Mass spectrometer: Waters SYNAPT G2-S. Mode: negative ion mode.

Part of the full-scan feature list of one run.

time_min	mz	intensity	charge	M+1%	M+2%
5.54	379.014	3.1e2	-	-	-
5.54	577.247	3.1e2	-	-	-
5.54	199.134	2.7e2	-	-	-
5.56	242.140	3.1e3	-	-	-
5.56	270.135	1.1e3	-	-	-
5.56	459.234	8.8e2	-	-	-
5.56	369.115	5.9e2	-	-	-
5.56	310.127	5.7e2	-	-	-
5.56	345.156	4.3e2	-	-	-
5.56	411.169	3.5e2	-	-	-
5.56	259.098	3.2e2	-	-	-
5.56	548.019	2.5e2	-	-	-
5.58	116.035	1.4e3	-	-	-
5.58	260.096	6.9e2	-	-	-
5.58	234.974	5.5e2	-	-	-
5.58	260.989	3.6e2	-	-	-
5.58	696.180	3.0e2	-	-	-
5.58	283.119	2.9e2	-	-	-
5.58	445.208	2.9e2	-	-	-
5.58	477.180	2.3e2	-	-	-
5.59	301.072	2.6e3	-	-	-
5.59	196.097	2.5e3	-	-	-
5.59	397.149	1.5e3	-	-	-
5.59	413.182	1.1e3	-	-	-
5.59	453.173	8.2e2	-	-	-
5.59	558.134	4.5e2	-	-	-
5.59	579.115	3.4e2	-	-	-
5.59	313.062	2.2e2	-	-	-
5.61	543.045	1.7e3	-	-	-
5.61	459.094	1.6e3	-	-	-
5.61	447.129	9.1e2	-	-	-
5.61	477.141	6.1e2	-	-	-
5.61	229.144	3.9e2	-	-	-
5.61	598.126	3.2e2	-	-	-
5.61	313.126	2.5e2	-	-	-
5.61	248.990	2.5e2	-	-	-
5.63	245.139	1.6e3	1	20	-
5.63	404.173	1.3e3	-	-	-
5.63	343.118	1.1e3	-	-	-
5.63	254.140	8.6e2	-	-	-
5.63	262.112	5.1e2	-	-	-
5.63	452.196	4.4e2	-	-	-
5.63	329.029	4.0e2	-	-	-
5.63	638.136	3.1e2	-	-	-
5.63	857.182	3.0e2	1	50	-
5.63	295.154	2.9e2	-	-	-
5.64	557.133	1.8e3	-	-	-
5.64	135.008	1.8e3	-	-	-
5.64	267.066	1.2e3	-	-	-
5.64	166.087	1.2e3	-	-	-
5.64	431.229	1.0e3	1	35	-
5.64	325.140	9.8e2	-	-	-
5.64	415.189	8.9e2	-	-	-
5.64	280.120	8.5e2	-	-	-
5.64	266.101	7.6e2	-	-	-
5.64	299.186	5.9e2	-	-	-
5.64	511.086	5.5e2	-	-	-
5.64	252.042	4.1e2	-	-	-
5.64	549.033	3.8e2	-	-	-
5.64	203.082	3.7e2	-	-	-
5.64	367.049	2.8e2	-	-	-
5.64	559.135	2.7e2	-	-	-
5.64	433.113	2.6e2	-	-	-
5.66	285.040	2.4e3	-	-	-
5.66	373.129	2.0e3	-	-	-
5.66	445.245	1.1e3	-	-	-
5.66	695.176	7.0e2	-	-	-
5.66	328.070	3.4e2	-	-	-
5.66	245.012	2.7e2	-	-	-
5.66	545.054	2.7e2	-	-	-
5.68	445.077	7.1e2	-	-	-
5.68	401.143	6.2e2	-	-	-
5.68	471.091	5.6e2	-	-	-
5.68	297.170	5.2e2	-	-	-
5.68	315.104	4.9e2	-	-	-
5.68	273.077	4.6e2	-	-	-
5.68	639.147	3.4e2	-	-	-
5.68	421.162	3.0e2	-	-	-
5.68	147.045	2.7e2	-	-	-
5.71	449.109	3.6e3	1	22	-
5.71	109.029	2.6e3	1	12	-
5.71	287.186	1.6e3	-	-	-
5.71	285.077	7.5e2	-	-	-
5.71	269.138	7.4e2	-	-	-
5.71	241.143	6.6e2	-	-	-
5.71	421.113	6.4e2	-	-	-
5.71	303.054	4.4e2	-	-	-
5.71	271.062	4.4e2	-	-	-
5.71	827.173	4.2e2	-	-	-
5.71	475.089	3.8e2	-	-	-
5.71	579.116	3.5e2	-	-	-
5.71	266.140	3.3e2	-	-	-
5.71	372.148	2.3e2	-	-	-
5.72	371.134	2.2e3	-	-	-
5.72	349.202	2.1e3	-	-	-
5.72	385.149	1.1e3	-	-	-
5.72	395.170	1.0e3	1	30	-
5.72	371.080	4.8e2	-	-	-
5.72	315.181	4.1e2	-	-	-
5.72	197.059	2.4e2	-	-	-
5.72	360.112	2.2e2	-	-	-
5.74	365.033	1.8e3	1	24	-
5.74	222.076	9.1e2	-	-	-
5.74	473.109	8.5e2	-	-	-
5.74	225.054	8.0e2	-	-	-
5.74	577.119	7.2e2	-	-	-
5.74	195.045	7.0e2	-	-	-
5.74	208.052	5.2e2	-	-	-
5.74	509.017	2.6e2	-	-	-
5.74	167.049	2.2e2	-	-	-
5.76	363.166	2.8e3	-	-	-
5.76	429.213	1.9e3	1	25	-
5.76	367.013	1.2e3	-	-	-
5.76	443.193	1.1e3	-	-	-
5.76	459.223	8.4e2	-	-	-
5.76	359.171	7.6e2	-	-	-
5.76	373.149	6.4e2	-	-	-
5.76	381.015	4.8e2	-	-	-
5.76	569.334	3.4e2	-	-	-
5.76	237.149	3.2e2	-	-	-
5.76	243.124	2.8e2	-	-	-
5.76	333.615	2.3e2	-	-	-
5.78	381.101	1.6e3	1	21	-
5.78	689.004	1.4e3	1	36	22
5.78	301.147	1.0e3	-	-	-
5.78	224.047	9.3e2	-	-	-
5.78	223.040	8.5e2	-	-	-
5.78	209.060	7.1e2	-	-	-
5.78	287.056	3.2e2	-	-	-
5.78	225.148	3.1e2	-	-	-
5.79	271.154	1.9e3	1	15	-
5.79	223.039	7.6e2	-	-	-
5.79	400.995	7.1e2	-	-	-
5.79	208.097	6.4e2	-	-	-
5.79	1105.547	5.0e2	-	-	-
5.79	196.051	3.5e2	-	-	-
5.79	333.653	3.3e2	-	-	-
5.81	391.196	3.5e3	1	23	-
5.81	351.017	2.4e3	1	19	-
5.81	432.225	2.0e3	-	-	-
5.81	677.303	1.5e3	-	-	-
5.81	429.176	1.1e3	-	-	-
5.81	459.234	1.0e3	-	-	-
5.81	833.344	4.9e2	-	-	-
5.81	361.097	3.7e2	-	-	-
5.81	827.162	3.7e2	1	78	-
5.81	361.185	3.4e2	-	-	-
5.81	273.985	2.9e2	-	-	-
5.81	376.144	2.6e2	-	-	-
5.81	411.979	2.2e2	-	-	-
5.83	419.227	4.2e3	-	-	-
5.83	291.088	8.3e2	-	-	-
5.83	388.177	3.4e2	-	-	-
5.83	349.086	3.2e2	-	-	-
5.83	530.069	2.6e2	-	-	-
5.84	358.132	2.1e3	-	-	-
5.84	245.139	1.8e3	-	-	-
5.84	441.180	1.6e3	-	-	-
5.84	239.069	1.5e3	-	-	-
5.84	287.149	1.4e3	-	-	-
5.84	157.123	1.1e3	-	-	-
5.84	463.164	1.0e3	-	-	-
5.84	563.270	7.4e2	-	-	-
5.84	557.111	6.2e2	-	-	-
5.84	301.038	5.6e2	-	-	-
5.84	425.215	5.6e2	-	-	-
5.84	621.110	5.3e2	-	-	-
5.84	427.195	5.2e2	-	-	-
5.84	162.022	5.1e2	-	-	-
5.84	457.149	2.8e2	-	-	-
5.84	448.201	2.7e2	-	-	-
5.84	544.040	2.3e2	-	-	-
5.86	477.140	1.9e3	-	-	-
5.86	525.271	1.3e3	-	-	-
5.86	303.145	1.1e3	-	-	-
5.86	525.154	9.4e2	-	-	-
5.86	215.001	8.8e2	-	-	-
5.86	417.212	8.2e2	1	42	-
5.86	725.350	8.0e2	-	-	-
5.86	547.015	7.9e2	-	-	-
5.86	240.041	5.4e2	-	-	-
5.86	325.093	2.6e2	-	-	-
5.89	503.082	4.2e3	-	-	-
5.89	389.180	1.3e3	-	-	-
5.89	227.129	1.2e3	-	-	-
5.89	397.185	7.3e2	-	-	-
5.89	333.154	7.0e2	-	-	-
5.89	211.097	4.8e2	-	-	-
5.89	317.197	4.4e2	-	-	-
5.89	218.978	3.6e2	-	-	-
5.89	263.128	3.0e2	-	-	-
5.91	427.160	3.7e3	-	-	-
5.91	284.150	2.5e3	-	-	-
5.91	445.244	1.8e3	-	-	-
5.91	407.173	1.5e3	1	23	-
5.91	559.112	1.1e3	1	25	-
5.91	449.108	1.1e3	-	-	-
5.91	403.197	8.3e2	-	-	-
5.91	265.144	8.2e2	-	-	-
5.91	637.141	6.4e2	-	-	-
5.91	287.106	6.2e2	-	-	-
5.91	419.192	5.2e2	-	-	-
5.91	413.177	4.8e2	-	-	-
5.91	455.193	4.7e2	-	-	-
5.91	273.076	3.4e2	-	-	-
5.91	213.112	3.2e2	-	-	-
5.91	244.998	3.0e2	-	-	-
5.91	479.110	2.8e2	-	-	-
5.91	325.129	2.4e2	-	-	-
5.91	636.175	2.3e2	-	-	-
5.92	269.044	3.8e3	1	14	-
5.92	387.165	2.0e3	-	-	-
5.92	268.037	2.0e3	-	-	-
5.92	373.186	1.4e3	-	-	-
5.92	529.064	1.1e3	-	-	-
5.92	281.102	1.1e3	-	-	-
5.92	269.139	9.2e2	-	-	-
5.92	362.163	7.8e2	-	-	-
5.92	225.113	6.1e2	-	-	-
5.92	1135.555	4.9e2	-	-	-
5.92	392.171	2.9e2	-	-	-
5.92	163.039	2.7e2	-	-	-
5.92	578.121	2.3e2	-	-	-
5.94	303.217	2.5e3	-	-	-
5.94	527.048	2.3e3	1	25	-
5.94	463.123	2.2e3	1	19	-
5.94	291.145	2.0e3	-	-	-
5.94	453.176	1.7e3	-	-	-
5.94	551.259	1.0e3	-	-	-
5.94	183.102	8.8e2	-	-	-
5.94	425.180	8.0e2	-	-	-
5.94	240.124	6.7e2	-	-	-
5.94	443.192	6.7e2	-	-	-
5.94	288.126	6.6e2	-	-	-
5.94	262.011	4.9e2	-	-	-
5.94	357.004	4.3e2	-	-	-
5.94	399.166	4.2e2	-	-	-
5.94	549.030	3.6e2	-	-	-
5.94	405.209	3.5e2	-	-	-
5.94	403.156	3.2e2	-	-	-
5.94	555.046	2.5e2	-	-	-
5.94	191.019	2.5e2	-	-	-
5.94	321.062	2.4e2	-	-	-
5.94	543.083	2.3e2	-	-	-
5.96	589.113	3.6e3	1	33	-
5.96	654.298	2.6e3	2	71	-
5.96	267.122	2.5e3	-	-	-
5.96	211.043	2.4e3	1	17	-
5.96	155.107	2.1e3	-	-	-
5.96	257.081	1.9e3	-	-	-
5.96	299.055	1.6e3	-	-	-
5.96	175.024	1.4e3	-	-	-
5.96	508.222	1.2e3	-	-	-
5.96	245.139	9.2e2	-	-	-
5.96	359.134	8.2e2	-	-	-
5.96	229.144	8.2e2	-	-	-
5.96	359.169	7.5e2	-	-	-
5.96	315.180	6.5e2	-	-	-
5.96	582.277	4.9e2	-	-	-
5.96	193.035	4.9e2	-	-	-
5.96	363.180	4.8e2	-	-	-
5.96	297.135	4.0e2	-	-	-
5.96	443.230	3.9e2	-	-	-
5.96	383.044	3.7e2	-	-	-
5.96	292.121	3.5e2	-	-	-
5.96	344.154	3.1e2	-	-	-
5.98	199.133	4.2e3	-	-	-
5.98	497.075	1.3e3	-	-	-
5.98	359.020	1.3e3	-	-	-
5.98	403.161	1.2e3	-	-	-
5.98	797.157	1.1e3	-	-	-
5.98	669.302	1.0e3	-	-	-
5.98	349.200	7.9e2	-	-	-
5.98	401.181	7.7e2	-	-	-
5.98	478.232	7.1e2	-	-	-
5.98	486.177	6.3e2	-	-	-
5.98	232.994	6.2e2	-	-	-
5.98	291.090	5.7e2	-	-	-
5.98	542.032	5.1e2	-	-	-
5.98	443.225	4.4e2	-	-	-
5.98	371.115	4.1e2	-	-	-
5.98	527.104	3.5e2	-	-	-
5.98	510.238	2.7e2	-	-	-
5.99	415.196	3.5e3	-	-	-
5.99	198.113	3.5e3	-	-	-
5.99	379.212	3.3e3	-	-	-
5.99	404.173	1.8e3	-	-	-
5.99	371.134	1.7e3	-	-	-
5.99	197.154	1.4e3	-	-	-
5.99	285.170	1.1e3	-	-	-
5.99	409.186	9.3e2	-	-	-
5.99	455.189	9.1e2	-	-	-
5.99	267.160	9.1e2	-	-	-
5.99	461.107	5.2e2	-	-	-
5.99	607.127	4.4e2	-	-	-
5.99	321.042	3.6e2	-	-	-
5.99	199.997	3.3e2	-	-	-
5.99	365.161	2.5e2	-	-	-
5.99	187.097	2.3e2	-	-	-
6.01	286.166	3.5e3	-	-	-
6.01	282.135	1.9e3	-	-	-
6.01	200.129	1.8e3	-	-	-
6.01	432.225	1.7e3	-	-	-
6.01	230.140	1.7e3	-	-	-
6.01	413.181	1.6e3	1	24	-
6.01	284.150	1.2e3	-	-	-
6.01	268.155	1.2e3	-	-	-
6.01	495.223	9.6e2	-	-	-
6.01	313.165	8.9e2	-	-	-
6.01	343.212	6.2e2	-	-	-
6.01	391.151	5.8e2	-	-	-
6.01	379.175	5.8e2	-	-	-
6.01	350.004	5.4e2	-	-	-
6.01	311.149	4.3e2	-	-	-
6.01	569.095	4.1e2	-	-	-
6.01	446.246	3.9e2	-	-	-
6.01	477.104	3.7e2	-	-	-
6.01	261.007	3.4e2	-	-	-
6.03	541.029	2.3e3	-	-	-
6.03	281.139	2.2e3	1	24	-
6.03	285.039	2.0e3	1	27	-
6.03	375.201	1.3e3	-	-	-
6.03	255.159	1.1e3	-	-	-
6.03	332.154	9.0e2	-	-	-
6.03	229.017	9.0e2	-	-	-
6.03	119.050	8.6e2	-	-	-
6.03	283.154	8.1e2	-	-	-
6.03	367.175	8.0e2	-	-	-
6.03	535.051	5.2e2	-	-	-
6.03	361.187	5.2e2	-	-	-
6.03	295.154	4.8e2	-	-	-
6.03	412.205	3.4e2	-	-	-
6.04	385.185	2.7e3	-	-	-
6.04	116.035	2.3e3	-	-	-
6.04	431.228	2.2e3	-	-	-
6.04	457.205	1.4e3	-	-	-
6.04	459.222	1.0e3	-	-	-
6.04	332.117	7.4e2	-	-	-
6.04	509.039	6.4e2	-	-	-
6.04	378.158	5.1e2	-	-	-
6.07	387.165	3.6e3	-	-	-
6.07	507.150	1.8e3	-	-	-
6.09	388.178	9.5e2	-	-	-
6.09	434.980	7.2e2	-	-	-
6.09	179.055	4.4e2	-	-	-
6.11	213.113	2.8e3	-	-	-
6.11	438.843	1.3e3	-	-	-
6.11	438.711	1.0e3	-	-	-
6.11	689.959	9.5e2	-	-	-
6.11	439.236	7.6e2	-	-	-
6.11	909.308	5.9e2	3	103	-
6.11	690.371	4.7e2	-	-	-
6.12	438.908	1.6e3	-	-	-
6.12	438.784	1.5e3	3	61	-
6.12	438.984	1.4e3	-	-	-
6.12	690.408	1.1e3	-	-	-
6.12	439.095	1.0e3	-	-	-
6.12	439.109	8.8e2	-	-	-
6.12	438.647	8.5e2	3	92	-
6.12	690.317	7.9e2	-	-	-
6.12	689.872	7.2e2	3	104	-
6.12	437.787	6.4e2	-	-	-
6.12	909.217	6.3e2	-	-	-
6.12	690.282	5.5e2	-	-	-
6.12	435.094	5.4e2	-	-	-
6.12	689.706	5.4e2	3	85	-
6.12	690.338	5.2e2	-	-	-
6.12	437.891	5.1e2	-	-	-
6.12	909.110	3.7e2	3	147	-
6.14	438.966	1.3e3	-	-	-
6.14	438.870	1.2e3	-	-	-
6.14	439.193	1.1e3	-	-	-
6.14	439.139	1.0e3	-	-	-
6.14	909.605	9.9e2	-	-	-
6.14	439.172	9.2e2	-	-	-
6.14	439.279	9.0e2	-	-	-
6.14	909.673	8.0e2	3	83	-
6.14	437.768	8.0e2	-	-	-
6.14	909.479	7.7e2	-	-	-
6.14	690.268	6.8e2	-	-	-
6.14	909.704	6.5e2	-	-	-
6.14	346.132	6.1e2	-	-	-
6.14	688.725	5.3e2	-	-	-
6.14	688.837	3.5e2	-	-	-
6.16	402.170	3.3e3	-	-	-
6.16	439.293	1.3e3	-	-	-
6.16	437.959	9.4e2	-	-	-
6.16	439.155	8.9e2	-	-	-
6.16	439.064	7.0e2	-	-	-
6.16	439.393	6.7e2	-	-	-
6.16	690.088	6.1e2	-	-	-
6.16	438.025	5.9e2	-	-	-
6.16	690.563	5.8e2	-	-	-
6.16	460.241	5.2e2	-	-	-
6.16	689.642	3.9e2	-	-	-
6.18	359.170	1.9e3	-	-	-
6.18	273.170	1.7e3	-	-	-
6.18	283.060	1.5e3	-	-	-
6.18	489.103	8.8e2	1	40	-
6.18	909.725	6.5e2	-	-	-
